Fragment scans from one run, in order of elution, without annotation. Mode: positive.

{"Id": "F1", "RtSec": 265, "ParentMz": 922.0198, "mz_values": [922.015,560.263,554.236,353.224,561.265,462.270,612.203,131.037,610.221,560.214,572.152,407.268,462.216,521.271,717.177], "intensity_values": [100,11,8,6,6,5,5,5,5,5,4,4,4,4,4]}

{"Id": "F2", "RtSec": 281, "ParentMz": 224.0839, "mz_values": [207.030,191.002,209.007,125.007,163.035,151.026,213.008,208.035,127.009,115.043,195.013,169.046,192.987,129.071], "intensity_values": [100,77,72,43,41,35,33,32,28,25,23,23,21,21]}

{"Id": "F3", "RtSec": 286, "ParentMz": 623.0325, "mz_values": [540.006,623.032,477.989,558.015,455.985,393.970,475.995,413.978,331.954,415.969,351.958,289.940,541.010,353.953,373.966,333.943,125.993,287.947,457.975,478.979,269.936,291.941], "intensity_values": [100,98,40,35,26,24,24,18,14,14,13,12,11,7,6,6,6,6,6,5,5,5]}

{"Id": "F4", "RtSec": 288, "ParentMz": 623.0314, "mz_values": [540.004,623.032,477.986,558.017,455.987,475.994,393.969,415.973,331.957,413.975,541.007,351.958,457.983,539.915,289.944,353.952,373.966,309.952,333.952,290.929,478.981,274.934], "intensity_values": [100,92,44,34,25,24,20,18,15,15,11,10,8,8,7,7,6,6,6,6,6,5]}

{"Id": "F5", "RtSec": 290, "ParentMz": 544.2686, "mz_values": [544.265,526.208,145.107,134.062,312.749,321.252,184.991], "intensity_values": [100,3,2,2,2,2,2]}

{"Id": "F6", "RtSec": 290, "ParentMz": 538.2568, "mz_values": [538.253,148.004,520.232,484.244,502.232,184.070,413.274,521.243,395.251,377.252,484.194,486.263,396.263,126.022,282.031,319.239,503.213,337.182,140.070,504.487,283.102,359.179], "intensity_values": [100,41,28,23,21,19,19,11,10,9,8,8,8,7,7,7,7,6,6,6,5,5]}

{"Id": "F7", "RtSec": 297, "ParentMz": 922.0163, "mz_values": [922.007,602.247,485.258,414.258,504.335,413.255,462.267,436.904,562.270,301.145,561.284], "intensity_values": [100,8,6,5,5,5,5,5,5,5,5]}

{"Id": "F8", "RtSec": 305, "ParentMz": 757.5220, "mz_values": [367.247,368.244,184.070,413.280,239.045,367.171,135.003,393.833,491.435,506.290,554.282,165.063,262.916,171.006,175.108,233.137,625.195,365.155,299.064,473.219], "intensity_values": [100,21,17,8,6,6,5,5,5,5,5,5,5,5,5,5,5,5,5,5]}

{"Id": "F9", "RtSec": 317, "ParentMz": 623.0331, "mz_values": [540.006,623.031,477.987,558.017,393.968,455.987,475.993,415.974,413.975,331.951,541.008,289.943,457.990,351.962,291.936,353.957,478.986,329.960,269.939,311.945,559.018,373.966], "intensity_values": [100,91,38,32,25,25,21,17,16,14,12,8,8,8,6,6,6,5,5,5,5,5]}

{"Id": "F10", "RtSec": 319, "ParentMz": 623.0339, "mz_values": [540.007,623.031,477.989,558.018,475.995,393.972,455.987,413.978,331.953,415.972,351.956,541.009,289.942,353.957,290.926,457.984,269.937,349.967,478.981,329.959,125.991,373.964], "intensity_values": [100,87,37,33,29,24,19,17,15,13,12,10,9,9,9,9,8,6,6,6,5,5]}

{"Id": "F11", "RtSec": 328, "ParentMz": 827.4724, "mz_values": [437.192,438.199,438.149,439.189,435.290,435.253,437.073,119.084,571.171,143.069,439.093,134.999,437.254], "intensity_values": [100,24,12,7,6,4,4,3,3,3,3,3,2]}

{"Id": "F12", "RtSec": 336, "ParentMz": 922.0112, "mz_values": [922.013,381.260,104.093,381.239,580.951,383.819], "intensity_values": [100,10,6,6,6,5]}

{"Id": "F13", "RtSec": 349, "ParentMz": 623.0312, "mz_values": [540.006,623.033,477.989,558.019,475.997,393.968,455.989,415.970,413.985,541.011,331.951,289.945,351.959,353.954,395.961,478.983,269.935,290.928,373.966,352.943,394.969,457.994], "intensity_values": [100,87,36,35,29,19,19,16,13,13,10,9,9,8,7,7,6,6,6,5,5,5]}

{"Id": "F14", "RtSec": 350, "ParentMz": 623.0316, "mz_values": [540.008,623.033,477.985,558.019,475.991,393.971,455.986,413.978,415.971,540.999,457.986,331.951,351.957,289.942,269.939,333.954,395.962,204.972,291.937,559.027,373.961,287.949], "intensity_values": [100,81,42,40,26,25,20,15,15,13,11,10,10,8,7,6,5,5,5,5,5,5]}

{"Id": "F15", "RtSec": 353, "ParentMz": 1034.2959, "mz_values": [518.323,104.106,459.247,496.323,519.309,413.266,518.228,460.243,413.227,1013.559,1013.693,534.288,1013.630,520.332,1014.657,483.246,643.410,535.299,342.328,484.228,413.181,497.345], "intensity_values": [100,53,42,19,16,9,9,8,7,7,6,5,5,5,5,5,4,4,4,4,4,4]}

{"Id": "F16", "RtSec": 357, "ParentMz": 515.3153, "mz_values": [459.245,104.107,146.981,313.273,460.247,198.053,459.143,216.062,415.224,462.268,310.301,319.229,337.249,478.283,314.277,459.079,463.267,208.061,310.267,126.023], "intensity_values": [100,32,23,13,10,5,5,5,5,4,3,3,3,3,2,2,2,2,2,2]}

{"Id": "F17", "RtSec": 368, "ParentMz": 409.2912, "mz_values": [409.289,367.242,264.271,237.152,136.934,368.230,107.084,341.187,145.037], "intensity_values": [100,17,7,5,5,5,5,5,5]}

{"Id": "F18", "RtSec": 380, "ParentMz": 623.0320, "mz_values": [540.006,623.032,477.990,558.013,455.987,393.967,475.993,541.006,413.979,331.949,415.968,289.940,351.956,333.945,184.075,125.991,393.925,457.985,349.233,269.934,395.961,559.019], "intensity_values": [100,93,50,33,26,21,18,16,14,13,12,10,10,8,8,7,7,7,6,6,6,6]}

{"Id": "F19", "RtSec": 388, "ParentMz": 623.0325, "mz_values": [540.007,623.034,477.990,558.021,393.970,455.987,475.996,413.975,415.972,331.950,541.010,289.941,351.961,478.981,291.944,287.950,333.950,269.938,457.984,395.966,411.973,329.951], "intensity_values": [100,83,39,31,30,23,22,19,17,16,12,9,9,7,6,6,6,6,6,5,5,5]}

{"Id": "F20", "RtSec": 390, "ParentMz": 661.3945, "mz_values": [485.357,486.359,661.389,485.251,487.372,487.278,467.345,184.073,546.319,488.299,199.020,546.358,146.982,135.002,163.002,477.237,468.333,213.103,104.108,285.138,337.284,592.458], "intensity_values": [100,40,17,8,6,6,5,4,4,4,4,4,4,3,3,3,3,3,3,3,3,3]}

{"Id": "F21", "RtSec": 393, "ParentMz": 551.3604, "mz_values": [184.072,551.366,212.102,104.101,184.042,185.070,124.995,437.200,241.986,272.029,258.021,297.051,409.108,532.396], "intensity_values": [100,54,21,18,15,11,9,6,5,5,5,5,5,5]}

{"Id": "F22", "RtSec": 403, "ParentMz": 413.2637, "mz_values": [301.134,379.270,209.188,397.314,173.093,285.186,183.111,351.305,133.105,155.086,175.109,189.013,184.074,337.290,225.154,213.129,187.113,155.063,315.237,229.162,201.114,197.129], "intensity_values": [100,41,39,39,37,35,33,33,31,31,29,29,29,28,26,26,25,24,23,23,21,21]}

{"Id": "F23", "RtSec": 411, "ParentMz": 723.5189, "mz_values": [413.264,333.237,414.271,301.139,184.075,334.240,333.180,135.007,415.244,431.276,171.005,189.017,226.958,517.308,335.261,355.188,365.267,184.045,189.001,168.937,554.549,341.135], "intensity_values": [100,63,29,16,16,10,7,5,5,5,4,4,4,4,4,4,4,3,3,3,3,3]}

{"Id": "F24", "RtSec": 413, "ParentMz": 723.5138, "mz_values": [413.258,333.242,184.072,414.274,301.141,134.992,331.223,542.466,416.267,667.462,543.507,146.986,542.502,333.136,666.420,666.490,413.175,153.018,334.239,299.249,690.418,499.244], "intensity_values": [100,37,32,25,18,18,9,8,8,8,8,7,7,7,7,7,7,6,6,6,6,6]}

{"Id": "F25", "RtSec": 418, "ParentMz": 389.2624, "mz_values": [149.023,148.982,149.069,323.213,150.011,265.264], "intensity_values": [100,8,4,4,3,3]}

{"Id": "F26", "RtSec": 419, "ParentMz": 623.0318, "mz_values": [623.033,540.004,477.987,558.021,475.995,393.966,455.980,413.978,331.951,541.008,415.966,539.913,287.951,289.942,351.958,353.954,290.931,416.965,395.971,125.990,352.941,478.975], "intensity_values": [100,84,32,28,28,21,18,17,13,12,12,12,11,11,9,9,7,7,7,6,6,6]}

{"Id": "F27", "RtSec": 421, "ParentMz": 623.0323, "mz_values": [540.005,623.028,477.992,558.018,455.987,475.996,393.967,413.980,415.977,351.956,541.007,331.952,290.927,248.979,291.939,289.933,457.985,287.950,539.896,353.950,329.961,479.001], "intensity_values": [100,94,52,37,28,27,26,21,14,11,10,10,10,8,8,8,8,7,7,7,7,7]}

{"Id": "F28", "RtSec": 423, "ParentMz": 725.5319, "mz_values": [413.264,335.255,414.274,301.139,184.074,542.488,666.457,331.201,333.231,171.006,331.226,332.225,335.183,336.253,135.007,414.204,196.869,421.251,236.939,95.087,125.004,179.033], "intensity_values": [100,56,23,16,14,10,8,8,8,7,7,7,6,6,5,5,4,4,4,4,4,4]}

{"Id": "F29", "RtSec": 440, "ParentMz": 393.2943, "mz_values": [149.021,393.295,325.201,135.003,150.029,121.031,351.253,190.043,148.985,126.020], "intensity_values": [100,30,11,9,9,8,7,6,5,5]}

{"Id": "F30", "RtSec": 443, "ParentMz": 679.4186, "mz_values": [679.414,184.075,135.001,200.952,325.192,677.405,677.358,297.011,216.925,226.943,677.725], "intensity_values": [100,11,8,7,5,4,4,3,3,3,3]}

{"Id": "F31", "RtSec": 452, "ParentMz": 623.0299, "mz_values": [540.008,623.031,477.987,455.983,393.968,558.013,475.994,413.981,415.971,541.009,290.934,331.951,351.952,478.984,329.960,311.947,291.942,353.956,333.939,289.945,457.979,125.991], "intensity_values": [100,90,40,25,24,24,21,16,15,14,11,10,9,8,8,7,7,7,7,6,6,6]}

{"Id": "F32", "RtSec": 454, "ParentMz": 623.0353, "mz_values": [540.004,623.032,477.992,558.015,393.973,475.996,455.990,415.973,331.952,541.009,477.941,413.972,353.959,289.941,291.945,351.956,329.960,184.077,274.927,331.919,352.930,125.988], "intensity_values": [100,81,43,31,29,19,19,17,16,16,10,10,10,9,8,7,7,7,5,5,5,5]}

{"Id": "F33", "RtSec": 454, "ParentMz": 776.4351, "mz_values": [204.087,186.075,536.500,184.073,518.487,264.266,366.138,126.055,537.502,138.055,146.983,205.088,519.502,512.187,144.065,518.434,187.081,168.069,698.543,506.490,597.473,265.271], "intensity_values": [100,58,45,31,30,29,26,23,19,16,14,13,12,10,9,9,8,8,7,7,6,6]}

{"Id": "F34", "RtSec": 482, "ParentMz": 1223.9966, "mz_values": [423.320,441.332,424.323,442.336,464.349,425.329,823.652,824.661], "intensity_values": [100,30,28,10,5,5,3,2]}

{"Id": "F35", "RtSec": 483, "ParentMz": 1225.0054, "mz_values": [423.321,441.332,424.325,442.336,464.348,425.326,823.658,824.664,465.350], "intensity_values": [100,38,35,12,7,5,3,3,2]}

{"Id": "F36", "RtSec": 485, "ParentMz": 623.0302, "mz_values": [623.032,539.999,558.017,477.993,393.969,351.955,413.976,475.943,475.992,477.945,269.936,541.017,353.950,559.016,455.998,457.986,287.948,415.972,289.945,395.957,455.977,125.989], "intensity_values": [100,81,39,37,26,18,17,14,13,12,11,10,10,10,10,10,10,10,10,9,9,9]}

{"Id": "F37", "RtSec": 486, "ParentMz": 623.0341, "mz_values": [623.036,540.005,477.990,558.015,393.973,455.989,475.997,415.970,541.011,413.978,331.951,351.954,287.945,289.943,373.966,204.972,411.988,309.949,457.986,125.994,291.928,310.998], "intensity_values": [100,85,59,40,33,22,22,20,17,16,16,12,10,9,8,8,8,7,7,7,7,7]}

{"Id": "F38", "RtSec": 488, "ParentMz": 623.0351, "mz_values": [540.007,623.037,477.991,393.969,475.993,558.013,455.975,413.970,415.962,331.951,351.967,541.005,373.963,204.972,457.991,291.929,559.013,353.959,395.949,478.994,247.930,226.955], "intensity_values": [100,97,33,30,28,26,19,15,15,13,13,12,12,9,9,9,8,8,7,6,6,6]}

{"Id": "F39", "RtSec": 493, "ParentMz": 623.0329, "mz_values": [540.008,623.033,477.985,558.013,393.974,413.978,475.987,455.986,331.956,415.973,540.984,351.963,395.968,559.018,352.935,478.994,349.959,541.024,287.951,269.936,333.958,289.943], "intensity_values": [100,97,44,41,41,24,24,20,18,16,11,11,10,10,9,8,8,8,8,8,7,7]}

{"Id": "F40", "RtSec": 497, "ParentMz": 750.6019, "mz_values": [413.263,414.266,301.139,184.072,415.260,360.324,302.139,189.020], "intensity_values": [100,22,16,8,3,3,3,2]}

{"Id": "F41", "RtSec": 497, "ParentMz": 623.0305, "mz_values": [623.034,540.003,558.011,477.981,393.965,413.979,455.989,415.970,541.011,475.991,125.992,331.949,457.978,216.912,269.925,329.955,391.972,395.988,291.933,245.939,248.972,224.977], "intensity_values": [100,83,41,40,28,24,21,17,16,15,15,14,11,10,9,9,8,8,8,8,7,6]}

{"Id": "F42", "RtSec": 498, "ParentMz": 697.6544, "mz_values": [360.320,361.320,184.074,200.947,360.258,362.329,301.222,226.956,174.958,310.916,514.465,629.438,363.174,383.290,264.281], "intensity_values": [100,36,32,9,8,6,5,5,5,4,4,4,4,4,4]}

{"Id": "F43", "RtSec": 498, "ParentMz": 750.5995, "mz_values": [413.260,184.073,414.267,301.134,200.951,270.987,226.946,414.218,302.151,174.958,146.956,360.332,134.996,599.494,320.158,271.075,218.921,454.278,184.032,171.013,189.020], "intensity_values": [100,45,31,11,9,7,7,5,4,4,3,3,3,3,3,3,3,3,3,3,3]}

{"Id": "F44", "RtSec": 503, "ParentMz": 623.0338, "mz_values": [540.009,623.037,477.989,558.007,415.975,393.965,455.989,413.978,475.990,351.957,541.011,331.956,311.952,269.937,395.965,329.956,478.985,158.961,125.987,559.015,309.951,289.939], "intensity_values": [100,72,39,34,25,22,21,20,17,16,13,12,12,10,10,8,8,8,8,7,7,7]}

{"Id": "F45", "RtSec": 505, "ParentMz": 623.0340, "mz_values": [540.006,623.033,393.967,475.994,477.986,558.020,415.970,413.970,331.945,455.994,541.008,291.938,200.950,539.907,226.955,416.963,352.927,289.941,125.989,349.960,559.023,411.986], "intensity_values": [100,90,31,31,28,26,25,14,13,12,12,12,11,11,11,10,9,9,8,8,8,8]}

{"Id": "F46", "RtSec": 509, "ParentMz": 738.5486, "mz_values": [184.074,738.557,185.078,413.266,200.947,558.487,413.200,559.493,226.953,134.996,158.952,174.947,735.440,98.981,125.005,702.818], "intensity_values": [100,83,17,10,9,6,6,5,4,4,4,4,4,4,3,3]}

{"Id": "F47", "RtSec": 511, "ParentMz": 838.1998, "mz_values": [184.073,838.198,226.948,146.984,651.537,782.581,135.004,430.905,362.917,165.001,652.505,200.950,216.925,599.462,782.525,185.080,577.515,149.047,723.467,777.533,776.473,600.508], "intensity_values": [100,27,25,16,11,11,10,8,8,8,7,7,7,7,7,7,6,6,6,6,6,5]}

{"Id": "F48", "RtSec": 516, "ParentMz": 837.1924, "mz_values": [837.191,184.073,226.951,200.952,362.926,158.962,240.105,437.192,430.909,241.094,652.603,146.977,336.927,776.586,185.074,357.070,599.492,777.593,833.586,650.507,239.089,169.051], "intensity_values": [100,98,44,24,15,14,11,11,10,10,9,9,9,8,8,8,8,8,8,7,7,7]}

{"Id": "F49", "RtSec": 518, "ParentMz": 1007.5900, "mz_values": [939.607,940.601,941.609,226.956,940.496,782.573,200.947,941.537,939.434,226.931,294.949,942.578,184.074,394.886,146.984,430.914,336.915,158.963,683.624,270.977,464.951,404.927], "intensity_values": [100,54,20,14,14,11,9,8,7,7,6,6,6,5,5,5,5,5,4,4,4,4]}

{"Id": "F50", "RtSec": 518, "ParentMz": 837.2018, "mz_values": [837.199,184.073,226.951,146.980,200.950,362.924,437.196,185.078,225.044,239.088,355.061,835.656,430.911,294.934,650.524,652.598,776.611,359.027,360.037,158.963,651.532,654.615], "intensity_values": [100,82,49,15,15,15,14,13,12,11,10,10,10,9,9,9,9,8,8,8,8,8]}

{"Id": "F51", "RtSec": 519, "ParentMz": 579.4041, "mz_values": [579.399,197.081,405.299,264.267,184.888,243.950,577.499,200.952,160.979,239.103,537.410], "intensity_values": [100,21,10,6,6,6,6,5,5,4,4]}

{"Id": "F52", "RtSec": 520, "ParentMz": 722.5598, "mz_values": [722.555,184.071,244.981,200.951,226.950,174.952,413.281,380.944,685.447,277.123,448.814,120.961,378.914,135.003,493.977,242.948,312.960,323.978,720.576,691.554,356.858], "intensity_values": [100,39,21,18,16,15,10,8,7,6,6,6,6,6,6,6,6,5,5,5,5]}

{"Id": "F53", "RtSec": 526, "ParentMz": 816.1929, "mz_values": [184.070,200.954,239.090,355.068,299.057,226.954,134.996,225.035,185.076,359.038,356.056,270.984,216.917,146.976,336.921,167.063,186.082,301.067,413.226,300.056,125.000,404.918], "intensity_values": [100,30,19,16,13,13,11,10,9,9,8,8,7,7,6,6,6,6,6,5,5,5]}

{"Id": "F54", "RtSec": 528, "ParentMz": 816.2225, "mz_values": [184.071,239.092,200.946,299.056,216.919,226.951,167.049,185.079,418.999,285.006,355.044,158.962,359.029,225.045,168.057,301.057,240.099,336.931,226.914,356.078,300.063,356.046], "intensity_values": [100,30,22,18,18,17,16,14,13,13,11,11,10,10,10,10,9,9,8,8,7,7]}

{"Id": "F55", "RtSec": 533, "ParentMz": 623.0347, "mz_values": [623.032,540.005,477.994,558.028,475.993,200.955,455.982,226.954,540.999,415.961,351.964,413.964,393.967,158.965,496.002,218.923,329.952,204.975,352.953,371.962,135.005,265.949], "intensity_values": [100,88,60,47,33,31,28,21,20,20,18,17,17,15,14,14,14,13,12,12,12,12]}

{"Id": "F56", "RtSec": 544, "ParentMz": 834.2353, "mz_values": [299.063,239.092,226.953,355.073,200.950,184.071,357.070,300.067,359.029,167.048,356.070,415.039,240.100,373.078,158.966,362.920,221.090,241.089,361.026,417.032,649.499,146.982], "intensity_values": [100,98,96,73,45,41,41,40,39,34,33,31,26,21,18,18,18,16,15,15,15,14]}

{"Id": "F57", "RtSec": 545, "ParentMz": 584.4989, "mz_values": [584.496,244.973,158.968,184.886,134.997,200.947,264.243,447.295,581.427,283.297,242.923], "intensity_values": [100,15,10,9,8,8,6,5,4,4,4]}

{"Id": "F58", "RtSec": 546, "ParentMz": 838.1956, "mz_values": [838.195,226.948,200.942,362.929,216.927,158.968,430.913,184.079,576.492,294.940,146.984,301.061,584.497,300.054,415.039,300.017,475.983,336.927,244.950,420.938,431.913,243.949], "intensity_values": [100,85,17,16,14,14,14,13,11,10,8,7,7,6,6,6,6,6,5,5,5,5]}

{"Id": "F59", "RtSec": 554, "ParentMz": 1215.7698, "mz_values": [1215.776,1212.244,226.955,1213.223,1213.703,431.915,1211.257,1213.160,1214.199,1212.324,1213.769], "intensity_values": [100,18,10,9,7,6,6,6,6,5,5]}

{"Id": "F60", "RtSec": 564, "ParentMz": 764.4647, "mz_values": [158.964,226.949,184.075,560.496,216.921,200.947,226.905,160.968,185.072,560.415,354.900,561.508,761.496,561.481,562.493,218.916,319.219,264.138,171.124,228.946,340.881], "intensity_values": [100,77,31,28,9,7,7,5,5,5,4,4,4,3,3,3,3,3,3,3,3]}

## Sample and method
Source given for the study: animalia
MS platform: maXis
Preparation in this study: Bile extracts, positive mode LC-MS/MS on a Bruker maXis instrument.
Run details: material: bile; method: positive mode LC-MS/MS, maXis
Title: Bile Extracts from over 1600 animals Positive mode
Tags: Bile Acids, Animals, Bile Salts
